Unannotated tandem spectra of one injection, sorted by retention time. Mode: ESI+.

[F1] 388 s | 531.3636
(95.056 19), (97.994 17), (105.043 22), (114.077 16), (126.029 43), (145.077 18), (147.094 23), (162.031 16), (165.041 17), (186.084 17), (195.080 36), (246.059 39), (251.110 23), (264.075 21), (291.219 20), (325.296 19), (337.262 33), (403.285 79), (444.350 16), (487.306 21), (529.395 442), (531.363 1000)

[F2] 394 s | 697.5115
(95.056 24), (109.072 32), (154.987 28), (158.058 27), (194.082 30), (245.210 28), (262.238 27), (263.224 64), (276.254 34), (319.213 39), (337.264 70), (340.274 35), (364.277 39), (399.253 39), (401.271 71), (432.327 48), (599.504 322), (600.504 144), (601.511 40), (694.564 31), (695.501 116), (697.514 1000)

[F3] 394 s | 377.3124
(95.055 64), (107.058 48), (121.074 50), (135.091 40), (142.054 105), (149.109 161), (155.063 68), (157.078 1000), (158.082 151), (159.094 621), (160.099 54), (171.096 97), (183.095 59), (195.099 39), (197.114 75), (211.132 73), (249.148 67), (251.164 63), (252.172 58), (253.180 56), (375.296 57), (377.311 670)

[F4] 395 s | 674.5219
(224.221 35), (236.221 179), (237.222 26), (238.237 222), (239.240 33), (244.212 42), (250.238 1000), (251.241 209), (252.247 27), (268.250 120), (269.255 31), (464.441 100), (465.444 37), (476.442 283), (477.446 100), (478.455 86), (479.461 24), (494.454 167), (495.456 60), (656.509 54), (657.512 25), (671.483 66)

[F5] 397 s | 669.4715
(109.069 18), (123.019 16), (124.056 16), (133.077 19), (250.237 23), (309.303 43), (317.197 175), (318.205 36), (319.217 30), (335.207 31), (337.265 20), (373.225 61), (375.244 22), (391.240 17), (575.499 25), (622.016 16), (653.476 33), (666.496 48), (667.244 15), (667.392 24), (667.456 231), (669.470 1000)

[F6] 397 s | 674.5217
(84.013 82), (117.039 53), (169.138 23), (183.117 101), (250.238 48), (263.227 47), (317.197 112), (319.214 179), (320.215 43), (321.229 149), (322.230 25), (335.207 31), (379.288 71), (380.291 33), (476.440 24), (575.500 35), (576.509 28), (653.476 65), (654.480 28), (671.388 26), (671.487 1000), (672.491 510)

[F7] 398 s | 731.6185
(95.056 63), (184.053 1000), (185.058 62), (261.204 52), (313.260 53), (317.235 59), (377.295 966), (378.298 235), (379.280 79), (381.287 52), (474.374 171), (491.365 80), (498.381 63), (531.408 83), (573.487 671), (574.487 274), (575.499 111), (587.503 57), (589.520 68), (631.485 92), (631.559 62), (729.531 132)

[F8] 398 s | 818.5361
(86.065 39), (146.955 49), (184.053 1000), (185.057 143), (186.057 45), (599.504 22), (631.567 38), (635.467 348), (636.467 180), (637.479 160), (638.484 53), (759.462 166), (760.467 60), (761.477 89), (762.476 21), (815.543 23), (815.631 58), (816.553 33), (816.644 32), (818.533 75)

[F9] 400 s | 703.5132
(244.210 109), (245.212 79), (258.228 70), (259.228 113), (262.239 329), (263.242 87), (276.255 691), (277.258 158), (294.268 84), (340.275 100), (354.290 53), (367.237 121), (423.266 61), (490.458 41), (502.457 273), (503.460 124), (504.472 76), (520.470 171), (521.473 69), (682.525 83), (683.535 48), (703.514 1000)

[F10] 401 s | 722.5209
(236.134 5), (460.358 12), (498.376 5), (599.506 5), (621.487 6), (722.520 1000)

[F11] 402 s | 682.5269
(108.053 40), (133.075 43), (244.212 130), (245.211 129), (258.230 78), (259.228 177), (260.229 42), (262.239 527), (263.242 105), (276.256 1000), (277.258 207), (280.249 50), (294.268 74), (310.263 39), (340.276 76), (354.289 60), (502.457 280), (503.462 125), (504.472 141), (505.477 53), (520.468 81), (682.527 105)

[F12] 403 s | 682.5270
(244.212 121), (245.212 86), (247.226 57), (258.229 91), (259.228 120), (262.239 491), (263.241 126), (264.252 40), (276.255 1000), (277.258 244), (280.250 55), (294.265 93), (310.265 42), (322.264 38), (340.275 86), (354.292 52), (502.457 318), (503.462 121), (504.472 119), (505.475 50), (520.474 60), (682.527 101)

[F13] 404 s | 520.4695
(104.078 154), (105.043 85), (108.051 50), (109.021 56), (123.013 50), (133.077 51), (164.050 61), (184.053 1000), (244.210 92), (258.099 61), (258.235 70), (259.231 88), (262.239 315), (263.242 57), (276.255 408), (294.267 49), (337.262 74), (361.182 111), (417.249 53), (517.371 120), (517.426 98), (518.420 73)

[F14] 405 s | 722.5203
(95.056 16), (120.940 36), (236.133 28), (263.221 14), (276.254 29), (439.219 13), (457.233 11), (460.359 62), (461.366 31), (498.379 27), (561.493 10), (577.510 10), (578.520 46), (599.503 99), (600.506 39), (601.514 13), (621.485 104), (622.491 53), (623.493 21), (719.467 53), (720.467 27), (722.521 1000)

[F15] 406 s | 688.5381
(236.222 37), (238.237 209), (239.240 39), (250.238 1000), (251.241 203), (252.252 53), (258.228 40), (264.254 187), (265.257 34), (268.250 112), (282.266 27), (478.457 99), (479.461 39), (490.458 316), (491.462 121), (492.472 72), (493.477 25), (508.469 203), (509.472 75), (549.486 50), (670.527 67), (671.527 35)

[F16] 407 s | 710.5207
(470.308 7), (575.503 48), (710.520 1000)

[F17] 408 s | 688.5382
(236.221 35), (238.237 209), (239.238 35), (250.238 1000), (251.241 208), (252.253 61), (258.228 44), (264.255 190), (265.256 32), (268.250 122), (269.252 23), (478.457 71), (479.461 27), (490.458 222), (491.462 90), (492.473 54), (508.469 119), (509.473 50), (549.487 56), (670.526 45), (671.531 23)

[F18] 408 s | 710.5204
(81.039 19), (95.056 27), (109.074 18), (123.091 17), (135.092 17), (137.106 13), (161.110 13), (163.986 12), (239.219 17), (263.223 23), (277.202 13), (306.268 25), (337.264 13), (360.314 25), (549.483 13), (551.327 19), (575.501 300), (599.497 21), (607.394 16), (653.480 35), (708.580 26), (710.519 1000)

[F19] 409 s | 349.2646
(79.022 50), (91.023 24), (93.040 25), (95.019 22), (107.021 169), (109.000 69), (121.002 61), (123.017 43), (131.059 26), (134.010 22), (135.019 147), (149.036 27), (331.253 1000), (332.256 212), (333.259 31), (349.265 43)

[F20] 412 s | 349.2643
(79.022 45), (105.016 38), (105.042 45), (107.021 174), (109.000 80), (121.003 29), (121.037 31), (131.058 73), (134.008 32), (135.019 92), (149.036 49), (331.253 1000), (332.254 128), (333.256 33), (347.164 30)

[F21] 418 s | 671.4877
(95.056 10), (195.081 5), (263.221 5), (313.261 8), (333.198 5), (335.209 88), (336.213 19), (337.263 19), (339.275 6), (391.236 53), (392.236 10), (531.366 11), (532.371 9), (571.403 8), (573.474 6), (575.504 13), (576.505 7), (669.342 6), (669.472 20), (671.487 1000)

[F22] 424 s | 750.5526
(496.321 6), (750.552 1000)

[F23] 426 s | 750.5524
(496.321 7), (750.552 1000)

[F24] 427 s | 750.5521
(496.324 6), (750.552 1000)

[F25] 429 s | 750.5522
(496.319 8), (750.552 1000)

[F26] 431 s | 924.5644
(120.940 21), (163.986 67), (206.001 144), (228.067 49), (290.027 343), (291.030 29), (308.040 140), (326.050 1000), (327.053 102), (328.055 31), (439.216 27), (599.505 84), (600.503 42), (621.484 131), (622.491 65), (719.465 102), (720.467 50), (762.508 38), (888.541 87), (889.542 26), (906.558 34), (924.563 369)

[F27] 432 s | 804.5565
(86.065 204), (146.958 991), (164.971 49), (184.054 478), (185.054 52), (263.223 49), (264.256 71), (465.234 64), (599.504 307), (600.508 135), (601.519 107), (621.485 872), (622.489 423), (623.500 176), (624.507 93), (738.555 319), (739.555 99), (745.482 755), (746.488 336), (747.493 165), (748.501 89), (804.556 1000)

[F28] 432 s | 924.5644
(120.941 24), (163.987 73), (206.000 161), (228.067 36), (290.027 401), (291.028 36), (308.038 151), (309.040 26), (326.051 1000), (327.052 71), (599.504 78), (600.499 29), (621.487 125), (622.488 43), (719.464 131), (720.466 48), (762.513 30), (888.543 64), (889.545 44), (924.563 399)

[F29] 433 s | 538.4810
(96.050 46), (105.042 44), (108.052 47), (121.075 53), (133.077 43), (135.092 48), (147.094 50), (244.211 146), (245.212 56), (258.227 51), (259.227 114), (262.238 374), (263.243 75), (264.254 122), (276.255 1000), (277.258 254), (280.250 58), (282.265 42), (294.267 121), (310.261 39), (340.275 59), (502.457 71)

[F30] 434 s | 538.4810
(96.051 61), (105.041 62), (108.052 72), (119.058 42), (121.075 48), (133.077 61), (147.092 50), (244.212 150), (245.212 48), (258.227 61), (259.228 97), (262.239 422), (263.241 64), (264.253 82), (276.255 1000), (277.257 211), (280.252 55), (282.267 51), (294.266 119), (340.274 54), (499.270 36), (502.457 44)

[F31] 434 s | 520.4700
(95.059 61), (96.052 79), (104.079 59), (119.059 74), (135.091 111), (147.089 79), (184.052 197), (244.212 93), (245.211 101), (247.224 53), (258.229 84), (259.229 112), (262.238 330), (263.244 130), (264.258 83), (276.256 1000), (277.259 291), (280.254 105), (294.267 100), (358.302 68), (502.458 86), (517.383 80)

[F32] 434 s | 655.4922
(264.258 6), (282.265 31), (283.269 6), (300.278 17), (301.203 8), (319.213 38), (320.217 11), (337.265 20), (375.241 26), (620.599 7), (638.610 30), (639.611 7), (653.477 13), (655.492 1000)

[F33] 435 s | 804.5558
(86.066 130), (146.958 1000), (164.970 47), (184.053 298), (263.220 39), (465.234 103), (502.339 42), (599.503 351), (600.506 143), (601.520 66), (621.485 857), (622.489 362), (623.498 316), (624.503 49), (645.582 50), (745.479 680), (746.485 292), (747.492 214), (748.500 74), (783.575 36), (801.575 35), (804.553 840)

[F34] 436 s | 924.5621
(163.986 58), (206.001 166), (228.068 44), (290.028 311), (291.031 35), (308.039 138), (326.050 1000), (327.054 112), (328.055 32), (599.501 99), (600.503 48), (621.485 94), (622.488 36), (719.466 165), (720.469 37), (762.504 30), (804.533 24), (888.552 71), (889.550 45), (906.554 32), (907.549 22), (924.561 424)

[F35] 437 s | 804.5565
(86.065 119), (121.076 40), (146.958 952), (164.971 54), (175.085 38), (184.053 416), (263.223 70), (465.236 75), (599.500 305), (600.505 120), (601.523 75), (602.525 59), (621.485 831), (622.487 354), (623.498 242), (624.505 47), (745.480 672), (746.485 242), (747.491 175), (748.497 70), (750.552 38), (804.552 1000)

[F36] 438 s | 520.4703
(92.027 54), (94.035 69), (104.078 63), (105.042 84), (119.056 73), (121.074 81), (123.057 82), (123.089 62), (133.077 59), (184.054 246), (219.194 81), (236.222 172), (248.222 556), (249.226 109), (250.238 162), (262.239 1000), (263.242 226), (266.230 74), (276.255 61), (280.251 137), (502.454 60), (518.363 68)

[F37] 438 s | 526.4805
(236.221 45), (238.237 255), (239.240 49), (250.238 1000), (251.241 188), (252.252 74), (264.254 248), (265.258 46), (268.250 132), (269.254 26), (282.266 29), (478.457 31), (490.457 43), (508.467 23)

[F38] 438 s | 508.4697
(95.055 21), (236.222 49), (238.236 243), (239.239 46), (250.238 1000), (251.241 202), (252.253 75), (264.255 264), (265.259 49), (268.250 130), (269.253 33), (282.266 35), (478.457 21), (490.458 33)

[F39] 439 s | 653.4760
(250.237 36), (251.244 9), (252.253 16), (264.254 74), (265.244 20), (282.267 95), (283.270 15), (300.279 61), (317.196 111), (318.201 37), (327.327 9), (337.263 21), (373.226 56), (374.232 20), (490.460 17), (508.472 12), (509.475 10), (602.585 9), (620.599 32), (638.612 77), (639.612 31), (653.476 1000)

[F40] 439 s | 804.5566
(86.065 168), (146.958 1000), (184.052 307), (263.222 51), (290.271 46), (465.238 84), (544.510 53), (548.461 56), (599.503 267), (600.510 93), (601.522 69), (621.486 782), (622.487 432), (623.495 243), (624.504 62), (645.582 50), (745.483 665), (746.488 208), (747.493 185), (748.504 96), (801.573 56), (804.554 795)

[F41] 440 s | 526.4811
(236.221 54), (238.237 250), (239.241 41), (250.238 1000), (251.241 182), (252.251 79), (264.254 262), (265.257 69), (268.249 109), (282.266 43), (478.461 25), (490.459 31)

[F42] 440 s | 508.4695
(97.071 43), (122.069 25), (123.058 23), (135.092 35), (224.218 26), (228.217 21), (236.220 55), (238.238 246), (239.242 61), (250.238 1000), (251.241 207), (252.251 83), (262.238 343), (263.242 69), (264.252 239), (265.258 55), (268.251 123), (280.252 62), (282.266 31), (283.248 22), (478.454 28), (505.326 26)

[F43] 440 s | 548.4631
(105.042 27), (118.059 23), (122.068 26), (197.055 48), (487.331 23), (545.364 45), (545.514 22), (546.405 39), (546.501 31), (548.464 1000)

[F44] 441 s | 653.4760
(252.255 34), (264.255 68), (265.236 47), (270.269 12), (282.266 216), (283.270 30), (299.296 18), (300.278 86), (310.298 23), (317.196 121), (318.202 39), (318.292 23), (337.262 16), (356.342 13), (373.226 18), (374.231 14), (602.588 14), (620.596 53), (621.597 21), (638.609 193), (639.615 69), (653.476 1000)

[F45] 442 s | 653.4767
(252.250 15), (264.254 80), (265.241 23), (270.266 12), (282.265 175), (283.268 32), (300.280 68), (301.277 14), (310.302 16), (317.198 125), (318.201 32), (318.289 13), (327.323 8), (356.343 14), (373.225 31), (374.237 14), (620.593 27), (621.604 9), (638.609 107), (639.612 33), (640.614 8), (653.475 1000)

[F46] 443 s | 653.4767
(115.060 23), (209.060 19), (264.254 104), (265.241 49), (282.267 280), (283.267 21), (299.298 26), (300.280 94), (310.301 45), (317.198 214), (318.200 54), (327.327 30), (337.265 25), (356.344 20), (373.226 74), (374.225 34), (565.560 32), (620.599 43), (638.608 188), (639.613 57), (640.608 14), (653.476 1000)

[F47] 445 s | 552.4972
(95.055 28), (96.051 50), (108.053 38), (121.074 29), (133.075 37), (135.091 33), (147.093 42), (161.109 28), (247.227 30), (258.228 159), (259.228 145), (262.239 82), (264.255 35), (276.255 1000), (277.258 239), (294.266 131), (324.278 35), (336.278 28), (354.290 62), (516.475 62), (534.482 34), (550.626 45)

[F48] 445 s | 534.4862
(96.051 65), (97.072 27), (105.040 42), (108.053 38), (109.073 26), (119.059 38), (122.071 31), (133.075 29), (135.093 32), (147.094 52), (240.218 32), (258.228 117), (259.228 146), (262.237 95), (264.254 39), (276.255 1000), (277.258 181), (282.266 56), (294.265 107), (324.279 33), (354.293 61), (516.474 28)

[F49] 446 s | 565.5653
(95.055 30), (163.049 28), (267.261 22), (281.282 241), (282.267 1000), (283.272 151), (284.278 28), (299.292 217), (300.294 68), (309.314 178), (310.300 834), (311.301 184), (312.303 22), (327.325 239), (328.333 55), (562.361 31), (562.412 33), (563.353 39), (565.566 108)

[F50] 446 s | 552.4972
(95.056 26), (96.051 46), (107.057 26), (108.053 40), (121.074 30), (133.076 44), (135.092 34), (147.093 38), (247.227 41), (258.228 146), (259.228 139), (260.231 29), (262.238 91), (264.254 33), (276.255 1000), (277.259 230), (294.267 121), (295.271 27), (354.292 59), (516.472 48), (534.486 28), (550.625 37)

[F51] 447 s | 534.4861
(95.054 33), (96.053 54), (97.072 33), (105.041 61), (107.057 37), (108.054 40), (133.075 96), (161.110 33), (219.192 30), (247.230 34), (258.227 118), (259.229 109), (262.239 106), (264.256 38), (276.255 1000), (277.259 296), (282.269 73), (294.267 94), (295.270 36), (324.274 32), (354.290 63), (534.481 36)

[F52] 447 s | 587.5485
(84.013 38), (95.052 60), (105.039 51), (109.075 44), (123.015 29), (150.113 31), (159.097 31), (195.076 28), (255.101 39), (261.204 65), (297.128 34), (313.256 49), (335.243 41), (337.142 28), (349.271 31), (400.271 31), (558.013 40), (569.489 28), (572.466 34), (585.470 97), (585.524 31), (587.549 1000)

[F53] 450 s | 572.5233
(95.056 81), (252.255 77), (264.252 288), (265.242 117), (266.241 76), (270.267 67), (272.246 84), (282.266 1000), (283.271 177), (300.276 250), (301.286 54), (314.258 75), (318.287 85), (518.495 60), (536.502 184), (537.512 62), (554.515 614), (555.516 278), (556.519 91), (572.525 63)

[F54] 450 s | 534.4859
(95.056 31), (109.073 33), (119.057 43), (161.108 34), (233.207 37), (234.208 29), (250.239 112), (262.239 1000), (263.243 159), (264.254 38), (276.253 104), (280.251 144), (281.254 32), (281.280 32), (282.264 73), (294.269 28), (307.095 60), (309.093 74), (363.168 91), (365.157 72), (516.461 32), (517.474 28)

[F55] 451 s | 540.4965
(238.237 224), (239.240 51), (250.238 927), (251.241 179), (252.253 268), (253.258 49), (264.254 1000), (265.257 208), (266.264 20), (268.249 127), (269.253 24), (282.266 171), (283.270 28), (492.472 48), (504.475 77), (505.477 29), (522.483 35)

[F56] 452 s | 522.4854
(121.074 21), (184.053 54), (238.236 223), (239.240 48), (250.238 912), (251.241 224), (252.253 307), (253.259 52), (262.237 56), (264.255 1000), (265.258 229), (268.249 152), (269.252 24), (282.266 129), (283.269 47), (492.472 20), (504.473 36), (505.475 25), (522.480 34)

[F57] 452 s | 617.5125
(80.914 67), (121.076 86), (163.125 96), (238.236 88), (250.238 250), (252.257 100), (264.256 193), (282.262 68), (339.283 116), (393.962 133), (413.972 64), (415.968 63), (475.990 121), (477.980 114), (504.471 68), (540.005 403), (558.013 208), (562.479 1000), (563.483 173), (598.536 75), (615.503 176), (617.516 506)

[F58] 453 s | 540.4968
(238.237 263), (239.239 51), (250.238 950), (251.241 185), (252.253 310), (253.257 59), (264.254 1000), (265.258 238), (266.260 21), (268.250 140), (269.254 32), (282.266 168), (283.270 30), (492.473 56), (504.473 71), (505.477 29), (522.485 32)

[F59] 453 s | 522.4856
(82.033 21), (95.053 22), (121.074 30), (184.056 53), (238.237 219), (239.241 55), (250.238 957), (251.241 223), (252.254 261), (253.258 42), (262.238 136), (263.242 33), (264.254 1000), (265.259 185), (268.251 164), (269.254 33), (280.250 21), (282.266 119), (283.269 29), (492.476 50), (504.472 77), (505.483 27)

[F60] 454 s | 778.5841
(124.974 26), (184.053 1000), (185.056 40), (778.584 746)

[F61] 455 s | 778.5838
(124.974 20), (184.053 1000), (185.056 38), (778.584 327)

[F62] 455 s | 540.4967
(105.041 78), (109.073 47), (122.071 83), (140.043 46), (238.237 231), (239.239 56), (250.238 879), (251.243 142), (252.255 227), (253.252 70), (256.246 86), (264.254 1000), (265.255 57), (266.261 51), (268.251 83), (282.264 329), (283.271 48), (311.287 71), (492.472 129), (499.267 101), (522.490 49), (537.299 51)

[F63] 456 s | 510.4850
(236.220 32), (238.238 40), (250.237 303), (251.241 36), (252.254 109), (253.258 25), (264.254 1000), (265.257 163), (266.259 21), (268.249 48), (282.267 134), (283.265 31), (492.475 27)

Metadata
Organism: Amanita gemmata
Instrument: impact HD
Material: mushroom fruiting body tissue
Setting: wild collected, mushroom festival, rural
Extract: methanol
Data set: Mount Pisgah Mushrooms 2019 Samples
